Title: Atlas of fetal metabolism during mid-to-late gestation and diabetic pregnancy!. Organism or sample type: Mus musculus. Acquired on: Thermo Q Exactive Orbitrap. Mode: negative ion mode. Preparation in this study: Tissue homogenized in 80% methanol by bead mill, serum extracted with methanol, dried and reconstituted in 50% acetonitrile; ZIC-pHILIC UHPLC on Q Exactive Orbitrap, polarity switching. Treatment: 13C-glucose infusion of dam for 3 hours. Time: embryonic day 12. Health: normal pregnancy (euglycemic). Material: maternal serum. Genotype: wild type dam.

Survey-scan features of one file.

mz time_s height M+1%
156.9415 604 6.6e4 -
250.0356 604 3.3e4 -
154.9457 604 3.2e4 -
120.0109 604 3.2e4 -
166.9558 604 2.6e4 -
236.9203 604 2.6e4 -
174.9165 604 2.5e4 -
232.9235 604 2.4e4 -
180.9566 604 2.0e4 -
134.9715 604 2.0e4 -
336.8971 604 1.9e4 -
174.9532 604 1.8e4 -
307.9941 604 1.7e4 -
242.9128 604 1.2e4 -
268.0702 604 9.2e3 -
246.9288 604 9.2e3 -
178.0707 604 8.9e3 -
165.0389 608 1.2e5 -
122.9660 608 9.4e4 -
183.0275 608 9.1e4 -
236.0222 608 6.5e4 -
94.9914 608 6.0e4 -
206.0453 608 4.2e4 -
313.0028 608 3.9e4 -
140.9766 608 3.3e4 -
239.1002 608 2.7e4 -
258.9199 608 2.6e4 -
214.9382 608 2.4e4 -
204.9119 608 2.2e4 -
138.9399 608 2.2e4 -
276.9307 608 2.1e4 -
328.9237 608 2.1e4 -
206.9485 608 1.5e4 -
240.8883 608 1.4e4 -
197.9563 608 9.7e3 -
150.9365 608 8.6e3 -
184.9663 611 5.5e4 -
188.9379 611 4.5e4 -
140.9640 611 4.5e4 -
198.9528 611 3.3e4 -
222.9139 611 2.7e4 -
250.9466 611 2.2e4 -
96.9781 611 2.0e4 -
298.9122 611 2.0e4 -
259.0120 611 1.6e4 -
282.0066 611 1.5e4 -
406.9006 611 1.1e4 -
272.0176 611 9.2e3 -
290.0282 611 8.7e3 -
253.2163 611 8.4e3 -
166.0762 611 8.2e3 -
262.9522 615 1.5e5 -
257.9906 615 4.4e4 -
200.9850 615 3.8e4 -
340.9290 615 3.3e4 -
205.0338 615 2.4e4 -
261.0006 615 1.7e4 -
254.9915 615 1.7e4 -
88.9954 615 1.7e4 -
254.9665 615 1.4e4 -
255.0886 615 1.3e4 -
237.0903 615 9.4e3 -
270.9243 618 2.1e5 -
351.0553 618 2.0e5 23
216.9175 618 1.8e5 -
158.9329 618 7.9e4 -
182.9871 618 7.8e4 -
186.9636 618 7.8e4 -
166.9737 618 6.3e4 -
238.8996 618 6.1e4 -
288.9485 618 5.8e4 -
210.9709 618 5.4e4 -
184.9673 618 4.3e4 -
314.8945 618 4.0e4 -
272.9131 618 3.3e4 -
330.0283 618 1.8e4 -
294.8950 618 1.7e4 -
130.9296 618 9.6e3 -
117.0392 618 9.1e3 -
194.9348 621 2.5e5 -
308.0467 621 1.3e5 -
264.9414 621 8.4e4 -
238.8903 621 8.3e4 -
175.0231 621 4.6e4 -
134.9143 621 4.3e4 -
218.9429 621 3.5e4 -
238.8777 621 3.5e4 -
176.9315 621 3.4e4 -
296.9203 621 3.4e4 -
306.9964 621 2.9e4 -
314.8843 621 2.8e4 -
358.8386 621 2.6e4 -
374.8975 621 2.5e4 -
180.9412 621 2.1e4 -
405.1161 621 2.0e4 -
269.2476 621 1.8e4 -
94.9689 621 1.8e4 -
199.0964 621 1.4e4 -
146.9858 621 8.3e3 -
194.9542 624 2.4e5 -
96.9465 624 1.6e5 -
96.9840 624 1.3e5 -
136.9384 624 6.7e4 -
352.8312 624 6.4e4 -
232.8733 624 6.1e4 -
525.9614 624 3.1e4 -
294.8862 624 2.7e4 -
374.8517 624 2.2e4 -
254.8551 624 2.0e4 -
137.9390 624 2.0e4 -
408.0091 624 1.9e4 -
196.8488 624 1.7e4 -
472.8179 624 1.7e4 -
127.0749 624 1.7e4 -
668.7110 624 1.4e4 -
269.2112 624 1.2e4 -
132.9655 624 1.1e4 -
121.0391 624 1.0e4 -
254.8930 628 2.6e5 -
434.8237 628 2.4e5 -
98.9627 628 2.3e5 -
176.9154 628 2.3e5 -
412.8408 628 2.3e5 -
97.9578 628 2.3e5 -
330.8402 628 2.3e5 -
292.8938 628 2.1e5 -
96.9336 628 2.1e5 -
218.9037 628 1.9e5 -
232.8820 628 1.7e5 -
316.8709 628 1.6e5 -
96.9694 628 1.5e5 -
96.9616 628 1.5e5 -
406.0135 628 1.4e5 -
330.8495 628 1.2e5 -
503.9804 628 1.1e5 -
96.9524 628 9.7e4 -
254.9026 628 8.9e4 -
252.9135 628 8.2e4 -
79.9554 628 7.7e4 -
96.9542 628 7.3e4 -
96.9623 628 7.1e4 -
428.8180 628 6.1e4 -
96.9634 628 5.7e4 -
236.8826 628 5.7e4 -
198.9176 628 5.7e4 -
532.7879 628 5.4e4 -
338.8528 628 5.4e4 -
115.0384 628 4.8e4 -
450.7878 628 4.6e4 -
198.9259 628 4.5e4 -
217.9075 628 3.9e4 -
97.9626 628 3.9e4 -
374.8415 628 3.9e4 -
450.7993 628 3.6e4 -
218.9118 628 3.5e4 -
315.8745 628 3.2e4 -
272.9037 628 3.2e4 -
332.8359 628 3.2e4 -
182.9466 628 3.1e4 -
256.8891 628 2.7e4 -
197.9211 628 2.7e4 -
316.8795 628 2.6e4 -
175.9356 628 2.5e4 -
220.1457 628 2.4e4 -
196.8906 628 2.4e4 -
182.9760 628 2.3e4 -
178.9111 628 2.3e4 -
182.9983 628 2.2e4 -
184.9529 628 2.1e4 -
276.8749 628 2.0e4 -
358.8662 628 1.7e4 -
601.0499 628 1.6e4 -
576.7549 628 1.4e4 -
125.0592 628 1.2e4 -
156.9378 628 1.2e4 -
570.7368 628 1.2e4 -
226.1074 628 1.2e4 -
280.8896 628 1.1e4 -
152.0701 628 1.1e4 -
127.0385 628 1.1e4 -
338.8613 628 1.0e4 -
96.9479 631 3.1e5 -
194.8953 631 3.0e5 -
314.8630 631 2.7e5 16
96.9325 631 1.4e5 -
96.9832 631 1.4e5 -
194.8520 631 1.3e5 -
194.9964 631 1.2e5 -
456.8056 631 9.9e4 -
434.8109 631 9.6e4 17
194.8889 631 7.5e4 -
96.9647 631 7.0e4 -
96.9715 631 6.8e4 -
436.8197 631 4.6e4 -
414.8376 631 4.3e4 -
623.9293 631 3.2e4 -
332.8454 631 2.9e4 -
184.9516 631 2.9e4 -
548.7626 631 2.4e4 -
352.8695 631 2.3e4 -
